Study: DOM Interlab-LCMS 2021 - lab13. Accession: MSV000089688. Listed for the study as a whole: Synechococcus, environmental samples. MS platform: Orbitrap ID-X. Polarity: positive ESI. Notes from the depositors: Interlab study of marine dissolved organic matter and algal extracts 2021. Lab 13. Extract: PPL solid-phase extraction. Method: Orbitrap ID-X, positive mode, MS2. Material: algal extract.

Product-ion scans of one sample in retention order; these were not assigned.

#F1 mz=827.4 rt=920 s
**Top [> 60 %]** 313.6	792.3
**High [25–60 %]** 314.6	391.6	497.8	630.1	631.1
**Mid [5–25 %]** 173.5	263.5	337.6	373.6	392.7	612.1	827.4

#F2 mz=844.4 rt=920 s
**Top [> 60 %]** 173.5	173.5	313.6	844.4
**High [25–60 %]** 314.6	809.3
**Mid [5–25 %]** 389.6	390.6	591.1	592.1	629.1	630.1	635.1	844.5

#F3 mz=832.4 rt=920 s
**Top [> 60 %]** 173.5	796.3	797.4
**High [25–60 %]** 497.8	832.4
**Mid [5–25 %]** 239.3	299.4	313.6	355.4	379.5	498.8	539.9	638.2	816.4

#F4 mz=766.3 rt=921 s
**Top [> 60 %]** 173.5	586.0	766.3
**High [25–60 %]** 273.5	313.6	347.6	587.0
**Mid [5–25 %]** 257.0	278.1	291.5	312.0	437.5	493.9	660.9

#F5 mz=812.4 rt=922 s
**Top [> 60 %]** 812.4
**Mid [5–25 %]** 173.5	337.6	497.8	498.8	555.9
**Low [≤ 5 %]** 90.3	90.3	90.4	90.4	292.1	313.6	556.9	728.8

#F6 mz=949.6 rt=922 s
**Top [> 60 %]** 173.5	590.1	591.1
**High [25–60 %]** 313.6
**Mid [5–25 %]** 173.5	261.7	277.5	314.6	351.6	352.6	508.4	579.6	624.8	674.5

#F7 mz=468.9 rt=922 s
**Top [> 60 %]** 89.1	283.5
**High [25–60 %]** 133.2
**Mid [5–25 %]** 173.5	177.3	239.4	284.5	451.8	468.9
**Low [≤ 5 %]** 130.2	195.3

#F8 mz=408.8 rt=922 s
**Top [> 60 %]** 195.3
**High [25–60 %]** 89.1	133.2
**Mid [5–25 %]** 151.2	173.5	177.3	391.7
**Low [≤ 5 %]** 196.3	197.4

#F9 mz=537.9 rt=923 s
**Top [> 60 %]** 537.9
**Mid [5–25 %]** 225.3	281.6	282.6	299.6	538.1
**Low [≤ 5 %]** 173.5	226.3	281.4	283.6	313.6

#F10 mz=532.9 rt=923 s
**Top [> 60 %]** 313.6	497.9
**High [25–60 %]** 259.4	314.6	498.9
**Mid [5–25 %]** 83.2	95.2	97.2	125.2	171.3	189.3	203.3	227.4	260.4

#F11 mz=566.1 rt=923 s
**Top [> 60 %]** 282.6	283.6	310.6	311.6
**High [25–60 %]** 281.6	282.6	299.6	300.6	309.6	310.6	328.7
**Mid [5–25 %]** 284.6	312.6	327.7

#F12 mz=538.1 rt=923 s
**Top [> 60 %]** 537.9
**High [25–60 %]** 282.6
**Mid [5–25 %]** 225.3	281.6	283.6	299.6	538.1
**Low [≤ 5 %]** 173.5	281.4	300.6	313.6

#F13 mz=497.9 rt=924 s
**Top [> 60 %]** 497.9
**High [25–60 %]** 89.1	125.2	283.5	284.5
**Mid [5–25 %]** 95.2	97.2	107.2	133.2	134.2	153.2	173.5	177.3	203.3

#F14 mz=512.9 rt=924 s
**Top [> 60 %]** 89.1	133.2	327.5
**Mid [5–25 %]** 130.2	173.5	177.3	239.4	283.5	284.6	328.5	495.0	495.9	512.9	513.0

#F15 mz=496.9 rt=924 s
**Top [> 60 %]** 89.1	133.2	283.5
**Mid [5–25 %]** 71.2	85.2	95.2	97.2	107.2	125.2	173.5	177.3	203.3	239.4	284.5

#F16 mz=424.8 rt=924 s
**Top [> 60 %]** 89.1	239.4
**High [25–60 %]** 133.2
**Mid [5–25 %]** 151.2	177.3	195.3	240.4	407.7

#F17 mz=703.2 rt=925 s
**Top [> 60 %]** 511.0
**High [25–60 %]** 284.6	497.0	512.0	515.0	529.0	530.0
**Mid [5–25 %]** 173.5	244.5	266.5	285.6	493.0	496.0	514.0

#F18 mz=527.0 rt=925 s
**Top [> 60 %]** 89.1	133.2	327.5
**High [25–60 %]** 339.6
**Mid [5–25 %]** 134.2	173.5	177.3	283.5	328.5	340.6	509.9	527.0
**Low [≤ 5 %]** 90.2	173.5

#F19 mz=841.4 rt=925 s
**Top [> 60 %]** 313.6
**High [25–60 %]** 314.6	387.6	626.1	627.1
**Mid [5–25 %]** 173.5	241.4	259.5	277.5	388.6	590.1	591.1	841.4
**Low [≤ 5 %]** 95.2

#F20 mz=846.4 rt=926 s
**Top [> 60 %]** 810.3	811.3	846.4
**High [25–60 %]** 497.8
**Mid [5–25 %]** 313.6	335.6	498.8	553.8	684.1	685.1	696.1	697.1	792.3	793.3

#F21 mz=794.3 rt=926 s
**Top [> 60 %]** 794.3
**Mid [5–25 %]** 173.5	497.8	498.8
**Low [≤ 5 %]** 88.3	88.3	88.4	88.4	319.5	497.8	537.8	538.8	726.3	727.3

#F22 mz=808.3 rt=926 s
**Top [> 60 %]** 808.3
**Mid [5–25 %]** 313.6	333.5	497.8	551.8
**Low [≤ 5 %]** 89.8	89.9	173.5	334.5	420.4	491.5	498.8	622.3	782.2

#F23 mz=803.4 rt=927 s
**Top [> 60 %]** 313.6
**High [25–60 %]** 173.5	608.1
**Mid [5–25 %]** 173.5	173.6	188.6	295.5	314.6	323.5	507.9	590.1	593.1	607.1	778.2

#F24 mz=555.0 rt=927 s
**Top [> 60 %]** 251.4	283.5
**High [25–60 %]** 155.3	173.5
**Mid [5–25 %]** 85.2	95.2	113.2	121.2	125.2	139.2	205.4	223.4	252.5	284.5

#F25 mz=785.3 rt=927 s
**Top [> 60 %]** 588.0
**High [25–60 %]** 173.5	277.5	311.6	589.1	785.3
**Mid [5–25 %]** 146.9	173.5	258.4	337.3	351.6	514.4	590.5	726.3

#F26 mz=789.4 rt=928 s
**Top [> 60 %]** 313.6	592.1
**High [25–60 %]** 593.1
**Mid [5–25 %]** 95.2	135.3	173.5	233.5	314.6	317.5	353.6	495.8	749.2
**Low [≤ 5 %]** 121.2	167.3

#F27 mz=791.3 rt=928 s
**Top [> 60 %]** 791.3
**High [25–60 %]** 313.6	594.1	750.2
**Mid [5–25 %]** 133.2	173.5	314.6	315.6	491.9	496.8	591.9	593.1	595.1	791.4

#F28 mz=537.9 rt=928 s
**Top [> 60 %]** 282.6	537.9
**High [25–60 %]** 281.6	299.6	538.1
**Mid [5–25 %]** 225.3	281.4	283.6
**Low [≤ 5 %]** 300.6

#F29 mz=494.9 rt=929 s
**Top [> 60 %]** 71.2	85.2
**High [25–60 %]** 117.2	285.6	477.9	495.0
**Mid [5–25 %]** 99.2	173.5	173.5	227.5	286.6	364.2	478.9	495.1

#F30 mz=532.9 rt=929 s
**Top [> 60 %]** 259.4	313.6
**High [25–60 %]** 203.3	314.6	497.9	498.9
**Mid [5–25 %]** 71.2	97.2	125.2	135.2	151.2	189.3	227.4	260.4

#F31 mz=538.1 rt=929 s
**Top [> 60 %]** 282.6	537.9
**High [25–60 %]** 281.6	299.6	538.1
**Mid [5–25 %]** 225.3	281.4	283.6	300.6

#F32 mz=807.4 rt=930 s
**Top [> 60 %]** 313.6	333.5
**High [25–60 %]** 314.6	353.6	497.8	551.8	592.1	610.1	611.1
**Mid [5–25 %]** 89.8	173.5	173.5	593.1	807.3

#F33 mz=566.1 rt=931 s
**Top [> 60 %]** 282.6	310.6
**High [25–60 %]** 281.6	299.6	309.6	311.6	327.7	566.1
**Mid [5–25 %]** 283.6	300.6	311.6	328.7

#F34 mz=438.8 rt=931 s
**Top [> 60 %]** 239.4
**High [25–60 %]** 89.1	133.2
**Mid [5–25 %]** 177.3	240.4	421.8
**Low [≤ 5 %]** 151.2	195.3

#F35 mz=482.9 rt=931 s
**Top [> 60 %]** 283.5
**High [25–60 %]** 89.1	133.2
**Mid [5–25 %]** 177.3	284.5	313.6	465.8	482.9
**Low [≤ 5 %]** 195.3	239.4

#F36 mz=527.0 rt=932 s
**Top [> 60 %]** 89.1	133.2	327.5
**Mid [5–25 %]** 130.2	134.2	173.5	173.5	177.3	271.4	283.5	328.5	527.0
**Low [≤ 5 %]** 239.4	509.9

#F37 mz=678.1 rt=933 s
**Top [> 60 %]** 678.2
**Mid [5–25 %]** 311.6	365.6	678.1
**Low [≤ 5 %]** 95.2	146.8	173.5	250.5	313.6	335.5	407.5	421.7	435.7	626.1

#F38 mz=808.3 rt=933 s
**Top [> 60 %]** 808.3
**Mid [5–25 %]** 173.5	333.5	497.8	551.8
**Low [≤ 5 %]** 89.8	89.8	89.9	89.9	313.6	314.6	334.5	471.4	498.8

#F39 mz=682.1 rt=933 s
**Top [> 60 %]** 646.1	682.1
**High [25–60 %]** 173.5	647.1	665.1	682.2
**Mid [5–25 %]** 495.8	496.8	519.9	531.9	532.9	552.9	609.0	666.1

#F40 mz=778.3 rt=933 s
**Top [> 60 %]** 778.3
**High [25–60 %]** 173.5	173.5
**Mid [5–25 %]** 95.2	137.2	142.2	146.4	184.0	313.6	392.5	550.0	642.1	643.1	709.1

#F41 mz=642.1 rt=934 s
**Top [> 60 %]** 642.1
**Mid [5–25 %]** 385.6	497.8
**Low [≤ 5 %]** 97.1	173.5	201.3	313.6	386.6	498.8

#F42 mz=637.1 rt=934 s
**Top [> 60 %]** 201.3	313.6	439.8
**High [25–60 %]** 440.8
**Mid [5–25 %]** 109.2	127.2	173.5	173.5	202.4	314.6
**Low [≤ 5 %]** 95.2

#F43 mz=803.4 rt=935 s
**Top [> 60 %]** 173.5	313.6
**High [25–60 %]** 173.6	314.6	590.1	609.1
**Mid [5–25 %]** 277.5	302.7	331.5	375.5	387.3	459.2	468.1	670.5

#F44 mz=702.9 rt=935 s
**Top [> 60 %]** 355.4
**High [25–60 %]** 114.2	223.3	285.3	299.4	356.4	359.4	371.5	429.5	445.6
**Mid [5–25 %]** 225.3	360.4	372.5	430.5

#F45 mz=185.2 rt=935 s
**Top [> 60 %]** 117.1	118.1
**High [25–60 %]** 121.1	140.1	141.1	144.1	173.5
**Mid [5–25 %]** 59.0	62.0	63.0	99.1	100.1	145.1	162.1

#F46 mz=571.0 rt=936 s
**Top [> 60 %]** 89.1	133.2	371.6
**Mid [5–25 %]** 134.2	177.3	283.5	372.6	571.0
**Low [≤ 5 %]** 87.1	90.2	146.9	173.5	221.4	371.6

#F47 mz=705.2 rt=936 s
**Top [> 60 %]** 511.0
**High [25–60 %]** 356.4	357.4	512.0	529.0	530.0
**Mid [5–25 %]** 114.2	223.3	284.6	299.4	355.4	358.4	361.4	432.5

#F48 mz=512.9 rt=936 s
**Top [> 60 %]** 89.1	133.2	327.5
**Mid [5–25 %]** 134.2	173.5	177.3	283.5	328.5	495.9	512.9
**Low [≤ 5 %]** 221.4

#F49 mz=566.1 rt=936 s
**Top [> 60 %]** 282.6	310.6	566.1
**High [25–60 %]** 281.6	299.6	309.6	327.7
**Mid [5–25 %]** 283.6	300.6	311.6	328.7

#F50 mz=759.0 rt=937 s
**Top [> 60 %]** 173.5	299.4
**High [25–60 %]** 239.3	300.4	359.4	429.5	504.6
**Mid [5–25 %]** 114.2	167.2	190.3	355.4	415.4	430.5	503.6

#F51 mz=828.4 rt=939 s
**Top [> 60 %]** 828.4
**High [25–60 %]** 173.5
**Mid [5–25 %]** 161.0	173.6	264.3	297.7	313.6	353.6	497.8	571.9	574.7	641.6	691.2	772.0

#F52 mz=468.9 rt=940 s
**Top [> 60 %]** 119.2	197.3
**High [25–60 %]** 147.2	165.3	173.5
**Mid [5–25 %]** 89.1	90.2	105.2	123.2	133.2	214.4	264.3	327.5
**Low [≤ 5 %]** 370.3

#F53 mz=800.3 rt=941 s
**Top [> 60 %]** 800.3
**Mid [5–25 %]** 162.2	173.5	173.5	243.6	287.7	313.6	314.0	314.6	385.8	497.8	527.2	603.5	733.2

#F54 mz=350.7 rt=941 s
**Top [> 60 %]** 89.1	151.2
**Mid [5–25 %]** 97.0	133.2	147.5	173.5	173.5	179.6	209.8	218.3	253.1

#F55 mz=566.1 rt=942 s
**Top [> 60 %]** 282.6	310.6	566.1
**High [25–60 %]** 281.6	299.6	309.6	327.7
**Mid [5–25 %]** 283.6	300.6	311.6	328.7

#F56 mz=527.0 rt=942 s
**Top [> 60 %]** 89.1	133.2	327.5
**Mid [5–25 %]** 134.2	173.5	177.3	283.5	328.5	509.9	527.0
**Low [≤ 5 %]** 239.4	485.8

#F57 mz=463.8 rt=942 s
**Top [> 60 %]** 463.8
**High [25–60 %]** 127.2	139.2	173.5	445.8
**Mid [5–25 %]** 71.2	81.2	85.2	95.2	319.6	347.7	355.5	417.8	446.8

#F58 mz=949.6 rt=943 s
**Top [> 60 %]** 173.5	591.1
**High [25–60 %]** 313.6	590.1
**Mid [5–25 %]** 172.5	224.9	230.6	256.9	277.5	278.5	314.6	657.6	666.6	946.4

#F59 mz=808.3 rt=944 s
**Top [> 60 %]** 808.3
**Mid [5–25 %]** 333.5	497.8
**Low [≤ 5 %]** 89.8	89.9	173.5	313.6	314.6	334.5	375.3	411.2	498.8	551.8	708.6

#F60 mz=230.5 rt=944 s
**Top [> 60 %]** 230.5
**High [25–60 %]** 58.1
**Mid [5–25 %]** 57.1	62.1	122.1	145.1	146.8	173.5
**Low [≤ 5 %]** 71.2	107.0	133.6	146.9	173.5	212.4

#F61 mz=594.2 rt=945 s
**Top [> 60 %]** 310.6
**High [25–60 %]** 309.6	327.7	594.2
**Mid [5–25 %]** 173.5	311.6	328.7
**Low [≤ 5 %]** 282.6

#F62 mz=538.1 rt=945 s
**Top [> 60 %]** 282.6
**High [25–60 %]** 281.6	299.6	538.1
**Mid [5–25 %]** 283.6	300.6

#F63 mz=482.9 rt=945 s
**Top [> 60 %]** 89.1	283.5
**High [25–60 %]** 133.2
**Mid [5–25 %]** 177.3	195.3	284.5	465.8	482.9

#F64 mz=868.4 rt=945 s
**Top [> 60 %]** 868.4
**High [25–60 %]** 173.5
**Mid [5–25 %]** 313.6	611.9	612.9	666.1	667.1
**Low [≤ 5 %]** 216.3	310.7	311.6	521.7	668.4	710.4	795.3

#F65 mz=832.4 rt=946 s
**Top [> 60 %]** 796.3	797.4	832.4
**High [25–60 %]** 173.5	497.8
**Mid [5–25 %]** 299.4	313.6	355.4	359.4	415.4	498.8	503.6	539.9	816.4

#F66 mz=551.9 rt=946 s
**Top [> 60 %]** 551.9
**High [25–60 %]** 282.6	295.6
**Mid [5–25 %]** 173.5	239.4	296.6	296.6	313.6	443.8	552.1	552.2
**Low [≤ 5 %]** 146.8	173.5	296.6

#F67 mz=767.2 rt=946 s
**Top [> 60 %]** 767.2
**High [25–60 %]** 173.5	565.9
**Mid [5–25 %]** 85.4	146.3	159.9	173.5	235.7	236.8	265.8	493.9	511.8	655.0	712.1

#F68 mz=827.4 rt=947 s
**Top [> 60 %]** 313.6
**High [25–60 %]** 314.6	391.6	630.1	631.1
**Mid [5–25 %]** 173.5	263.5	309.1	338.6	373.6	392.7	497.8	612.1	827.4

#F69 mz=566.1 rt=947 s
**Top [> 60 %]** 282.6	310.6	566.1
**High [25–60 %]** 281.6	299.6	309.6	327.7
**Mid [5–25 %]** 283.6	300.6	311.6	328.7

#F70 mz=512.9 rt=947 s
**Top [> 60 %]** 89.1	133.2	327.5
**Mid [5–25 %]** 173.5	177.3	283.5	328.5	495.9	512.9
**Low [≤ 5 %]** 90.2	239.4

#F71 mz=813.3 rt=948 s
**Top [> 60 %]** 813.4
**High [25–60 %]** 173.5
**Mid [5–25 %]** 225.3	313.6	498.8	519.9	520.9
**Low [≤ 5 %]** 90.4	127.6	164.5	182.7	427.8	497.8	685.1

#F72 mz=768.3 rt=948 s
**Top [> 60 %]** 173.5
**High [25–60 %]** 566.9	567.9
**Mid [5–25 %]** 116.0	143.9	152.3	162.3	182.0	327.0	378.5	457.0	526.1	548.1	591.5

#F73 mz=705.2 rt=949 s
**Top [> 60 %]** 511.0
**High [25–60 %]** 512.0	529.0	530.0
**Mid [5–25 %]** 173.5	173.5	244.5	266.6	284.6	493.0	495.8	551.9	664.1
**Low [≤ 5 %]** 496.8

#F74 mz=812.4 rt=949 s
**Top [> 60 %]** 812.4
**Mid [5–25 %]** 173.5	173.6	281.4	313.6	337.6	497.8	498.8	519.9	555.9	684.1	685.1
**Low [≤ 5 %]** 173.5	447.8

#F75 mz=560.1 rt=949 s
**Top [> 60 %]** 560.1
**Mid [5–25 %]** 173.5
**Low [≤ 5 %]** 83.7	89.1	106.0	115.0	133.9	251.0	283.5	456.8	473.2	560.0

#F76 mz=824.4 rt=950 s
**Top [> 60 %]** 313.6	564.1	824.4
**High [25–60 %]** 173.5	325.6
**Mid [5–25 %]** 271.5	277.2	285.4	307.6	440.6	497.8	539.8	551.8	563.3

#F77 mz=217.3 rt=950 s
**Top [> 60 %]** 217.3
**Mid [5–25 %]** 81.0	94.9	99.5	102.0	129.1	173.5	173.5	210.9
**Low [≤ 5 %]** 61.3	136.7	199.4

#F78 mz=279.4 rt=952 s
**Top [> 60 %]** 279.4
**High [25–60 %]** 219.3
**Mid [5–25 %]** 201.2
**Low [≤ 5 %]** 167.3	173.5	173.5	279.5

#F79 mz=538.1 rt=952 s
**Top [> 60 %]** 282.6
**High [25–60 %]** 281.6	299.6	538.1
**Mid [5–25 %]** 283.6	300.6

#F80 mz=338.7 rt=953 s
**Top [> 60 %]** 338.7
**High [25–60 %]** 173.5
**Mid [5–25 %]** 69.1	71.2	72.1	83.2	97.2	101.2	111.2	321.6
**Low [≤ 5 %]** 66.3	95.2	107.2	303.6

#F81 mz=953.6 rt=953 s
**Top [> 60 %]** 313.6
**High [25–60 %]** 173.5	314.6
**Mid [5–25 %]** 337.6	355.6	594.1	595.1
**Low [≤ 5 %]** 197.1	209.4	236.0	334.3	335.6	860.9

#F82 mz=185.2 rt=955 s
**Top [> 60 %]** 118.1
**High [25–60 %]** 117.1	121.1	140.1	141.1	144.1	173.5
**Mid [5–25 %]** 63.0	99.1	100.1	103.1	104.1	122.1	145.1

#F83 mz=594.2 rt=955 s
**Top [> 60 %]** 310.6
**High [25–60 %]** 309.6	327.7	594.2
**Mid [5–25 %]** 311.6	328.7

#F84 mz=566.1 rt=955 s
**Top [> 60 %]** 282.6	310.6	566.1
**High [25–60 %]** 281.6	299.6	309.6	327.7
**Mid [5–25 %]** 283.6	300.6	311.6	328.7

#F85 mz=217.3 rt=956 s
**Top [> 60 %]** 217.3
**Mid [5–25 %]** 81.0	173.5
**Low [≤ 5 %]** 69.0	78.2	83.0	96.9	102.1	104.3	118.4	125.4	135.1	173.5	189.3

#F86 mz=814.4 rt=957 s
**Top [> 60 %]** 173.5
**High [25–60 %]** 313.6
**Mid [5–25 %]** 175.2	279.4	379.5	422.7	450.5	465.9	497.8	498.8	519.9	557.9	558.9	559.9

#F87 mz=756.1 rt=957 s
**Top [> 60 %]** 756.1
**High [25–60 %]** 583.8
**Mid [5–25 %]** 146.8	146.9	173.5	329.4	368.1	483.8	499.6	529.3	584.8	607.6	704.8	756.2

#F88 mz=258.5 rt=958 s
**Top [> 60 %]** 258.5
**High [25–60 %]** 58.1
**Mid [5–25 %]** 57.1	81.0	91.1	146.8	173.5	240.5
**Low [≤ 5 %]** 56.3	113.1	118.0	124.5	134.9	146.9

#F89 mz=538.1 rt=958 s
**Top [> 60 %]** 282.6
**High [25–60 %]** 281.6	299.6	538.1
**Mid [5–25 %]** 283.6	300.6

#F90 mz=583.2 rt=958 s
**Top [> 60 %]** 282.6	538.1
**High [25–60 %]** 281.6	299.6	539.1
**Mid [5–25 %]** 251.4	283.5	283.6	300.6	339.6
**Low [≤ 5 %]** 173.5	173.5

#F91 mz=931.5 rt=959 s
**Top [> 60 %]** 173.5	311.6
**High [25–60 %]** 312.6	335.6	336.6	573.0	590.1	591.1
**Mid [5–25 %]** 121.2	261.5	317.6	572.0	588.4	851.8
